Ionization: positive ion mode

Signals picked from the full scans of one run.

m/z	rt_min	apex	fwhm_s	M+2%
111.985	3.36	1.3e1	5	-
227.168	3.36	9.1e0	3	-
102.032	3.37	6.2e0	5	-
111.018	3.38	1.9e1	6	-
156.974	3.38	7.1e0	4	-
169.972	3.38	7.1e0	6	-
130.021	3.38	3.4e0	5	-
112.954	3.41	6.1e0	4	-
147.044	3.42	1.9e1	6	-
182.984	3.42	3.0e0	4	-
114.971	3.43	8.1e0	6	-
102.015	3.43	7.1e0	13	-
102.090	3.44	5.1e0	4	-
127.967	3.47	4.1e0	4	-
186.958	3.48	3.1e1	9	-
110.020	3.48	1.4e1	5	-
391.201	3.48	3.0e0	4	-
482.210	3.48	2.0e0	4	-
611.172	3.49	2.7e1	4	-
112.963	3.49	7.1e0	4	-
217.064	3.50	5.1e0	3	-
159.968	3.51	7.1e0	5	-
130.971	3.53	3.8e1	6	-
111.021	3.53	2.1e1	8	-
127.977	3.54	3.0e0	3	-
279.135	3.56	2.2e1	3	-
115.971	3.56	1.4e1	5	-
112.019	3.56	1.1e1	15	-
145.927	3.57	1.3e1	4	-
147.054	3.57	3.0e0	2	-
156.962	3.59	8.1e0	3	-
732.037	3.59	3.0e0	5	-
388.989	3.59	2.0e0	3	-
693.077	3.60	2.4e1	4	-
273.021	3.60	5.1e0	3	-
712.047	3.60	2.0e0	4	-
141.963	3.61	2.8e1	5	-
139.988	3.61	8.1e0	8	-
158.004	3.62	1.9e1	8	-
111.018	3.64	2.1e1	7	-
112.013	3.64	9.0e0	5	-
137.992	3.64	3.0e0	5	-
117.963	3.65	6.1e0	3	-
100.014	3.65	2.0e0	3	-
467.117	3.66	1.3e1	5	-
145.927	3.66	8.1e0	7	-
437.178	3.67	1.0e1	4	-
644.311	3.67	3.0e0	5	-
100.508	3.69	7.1e0	6	-
182.984	3.69	6.1e0	7	-
102.087	3.69	4.1e0	5	-
147.052	3.70	1.1e1	3	-
110.021	3.70	1.0e1	11	-
406.165	3.71	2.0e1	4	-
518.310	3.71	2.0e0	4	-
154.995	3.72	1.1e1	5	-
130.011	3.73	6.1e0	6	-
141.962	3.74	3.4e1	8	-
186.957	3.75	2.7e1	9	-
115.962	3.75	9.5e0	4	-
139.974	3.75	9.1e0	5	-
112.017	3.75	9.0e0	4	-
143.044	3.75	6.1e0	3	-
171.140	3.75	3.0e0	3	-
158.005	3.75	1.5e1	4	-
177.060	3.75	5.1e0	3	-
111.022	3.76	2.8e1	8	-
156.970	3.77	8.1e0	9	-
143.962	3.77	7.1e0	4	-
1216.228	3.79	1.9e1	3	-
318.033	3.80	1.7e1	4	-
159.115	3.80	3.0e0	5	-
608.612	3.81	2.6e1	2	-
630.133	3.81	6.1e0	4	-
338.555	3.81	2.0e1	4	-
339.546	3.81	8.3e0	6	-
391.287	3.85	5.1e0	2	-
102.013	3.86	3.0e0	6	-
186.961	3.86	2.4e1	5	-
597.153	3.87	2.2e1	3	-
310.045	3.87	1.1e1	3	-
139.027	3.87	4.1e0	5	-
592.104	3.88	2.0e1	3	-
588.123	3.88	7.1e0	5	-
126.959	3.90	5.1e0	3	-
177.059	3.91	1.0e1	4	-
303.892	3.91	4.1e0	3	-
209.154	3.92	3.7e1	4	-
449.111	3.92	3.6e1	4	-
666.091	3.92	1.7e1	4	-
111.019	3.92	2.9e1	11	-
114.968	3.93	9.2e0	2	-
149.022	3.93	5.1e0	4	-
186.956	3.94	3.1e1	5	-
100.508	3.94	7.1e0	9	-
160.963	3.94	5.1e0	4	-
143.964	3.95	5.2e0	3	-
757.204	3.96	2.0e1	5	-
459.271	3.97	2.0e0	5	-
422.153	3.97	3.4e1	4	-
581.143	3.99	3.6e1	5	-
114.973	3.99	8.8e0	4	-
139.025	3.99	7.7e0	5	-
111.983	4.00	1.4e1	6	-
141.961	4.01	3.2e1	18	-
100.511	4.01	1.0e1	5	-
605.098	4.01	3.0e0	5	-
209.151	4.02	2.3e1	3	-
112.022	4.03	1.0e1	5	-
169.980	4.03	9.1e0	5	-
643.170	4.03	3.0e0	5	-
112.966	4.04	8.1e0	3	-
1184.208	4.06	2.9e1	3	-
592.613	4.06	2.8e1	3	-
603.123	4.06	2.0e1	4	-
569.335	4.06	1.8e1	3	-
727.215	4.08	3.8e1	4	-
563.905	4.08	5.1e0	4	-
293.070	4.09	2.6e1	4	-
592.259	4.09	9.1e0	3	-
580.136	4.09	6.1e0	3	-
448.092	4.12	3.2e1	3	-
151.039	4.12	2.4e1	3	-
115.965	4.13	8.1e0	5	-
159.967	4.14	1.0e1	5	-
330.550	4.15	3.0e1	4	-
1183.211	4.15	2.8e1	3	-
593.117	4.15	2.1e1	3	-
310.039	4.15	1.9e1	3	-
610.261	4.16	2.5e1	6	-
592.607	4.16	1.7e1	2	-
1130.308	4.16	1.5e1	2	-
186.959	4.17	2.7e1	6	-
665.064	4.17	2.1e1	3	-
603.110	4.17	1.4e1	3	-
169.980	4.19	1.2e1	4	-
111.988	4.19	9.3e0	4	-
181.051	4.19	3.0e1	4	-
111.022	4.19	2.9e1	6	-
110.018	4.19	1.1e1	8	-
138.975	4.19	4.1e0	5	-
110.021	4.21	1.0e1	7	-
100.509	4.21	8.1e0	5	-
111.983	4.23	1.8e1	8	-
102.017	4.23	6.1e0	6	-
611.161	4.24	2.0e1	6	-
130.011	4.25	7.1e0	8	-
112.966	4.25	5.1e0	5	-
139.024	4.26	5.1e0	3	-
149.023	4.26	4.1e0	6	-
617.152	4.27	3.4e1	4	-
597.529	4.28	1.8e1	4	-
1245.220	4.28	1.3e1	2	-
489.127	4.28	2.0e0	4	-
649.570	4.29	7.1e0	4	-
158.005	4.30	1.4e1	8	-
114.969	4.30	1.0e1	3	-
100.506	4.30	7.1e0	6	-
137.967	4.31	3.0e0	5	-
149.952	4.32	6.1e0	3	-
100.010	4.32	4.1e0	4	-
112.021	4.33	1.4e1	4	-
110.016	4.33	1.2e1	7	-
139.989	4.33	7.1e0	3	-
114.976	4.34	1.0e1	3	-
137.068	4.34	3.0e0	3	-
156.963	4.35	1.2e1	5	-
115.965	4.35	9.1e0	12	-
105.034	4.38	1.7e1	3	-
406.063	4.38	1.5e1	3	-
147.044	4.38	1.2e1	4	-
810.096	4.39	2.3e1	4	-
756.192	4.39	2.0e1	4	-
112.015	4.39	1.1e1	4	-
771.208	4.40	2.6e1	3	-
787.593	4.40	7.1e0	2	-
139.030	4.40	5.1e0	9	-
819.193	4.41	3.0e1	5	-
143.108	4.41	9.3e0	5	-
720.090	4.41	4.1e0	5	-
681.129	4.42	1.6e1	4	-
102.097	4.42	8.6e0	5	-
241.892	4.43	6.1e0	5	-
235.175	4.44	9.7e0	5	-
611.168	4.45	1.9e1	5	-
114.969	4.46	1.2e1	3	-
171.996	4.47	1.0e1	4	-
579.172	4.48	2.3e1	6	-
578.151	4.49	6.1e0	5	-
149.019	4.49	3.0e0	5	-
158.002	4.50	2.2e1	10	-
801.219	4.51	3.2e1	4	-
112.961	4.51	9.1e0	2	-
159.963	4.52	1.1e1	4	-
507.107	4.52	6.1e0	3	-
565.169	4.52	2.2e1	5	-
715.139	4.53	3.3e1	2	-
303.892	4.53	4.1e0	4	-
279.169	4.54	3.3e1	2	-
423.123	4.56	1.3e1	4	-
